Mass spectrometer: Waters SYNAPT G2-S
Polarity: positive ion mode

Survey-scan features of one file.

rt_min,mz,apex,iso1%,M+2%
1.32,135.044,3.7e2,-,-
1.37,358.113,2.0e3,-,-
1.37,140.083,1.3e3,-,-
1.37,427.055,1.2e3,-,-
1.37,185.093,1.0e3,-,-
1.37,230.115,9.5e2,-,-
1.37,199.059,8.8e2,-,-
1.37,507.007,8.4e2,-,-
1.37,294.106,5.9e2,-,-
1.37,203.151,5.3e2,-,-
1.45,775.978,2.7e3,-,-
1.45,797.967,1.7e3,-,-
1.45,330.006,1.2e3,-,-
1.45,210.075,1.1e3,-,-
1.45,186.057,8.9e2,-,-
1.45,237.009,8.7e2,-,-
1.45,363.063,6.3e2,-,-
1.51,145.051,2.6e3,-,-
1.51,112.076,2.0e3,-,-
1.51,206.998,1.8e3,-,-
1.51,222.078,1.7e3,-,-
1.51,159.066,1.6e3,-,-
1.51,530.991,1.4e3,-,-
1.51,316.965,1.3e3,-,-
1.51,244.062,1.3e3,-,-
1.51,250.987,9.2e2,-,-
1.51,538.950,8.2e2,-,-
1.51,249.018,7.7e2,-,-
1.57,152.108,2.5e3,-,-
1.57,222.993,2.5e3,-,-
1.57,295.123,1.8e3,-,-
1.57,190.934,5.7e2,-,-
1.57,379.034,5.4e2,-,-
1.65,222.020,2.4e3,-,-
1.65,351.063,1.9e3,-,-
1.65,150.092,1.6e3,-,-
1.65,224.001,1.6e3,-,-
1.65,375.224,1.3e3,-,-
1.65,200.129,9.6e2,-,-
1.65,326.111,9.0e2,-,-
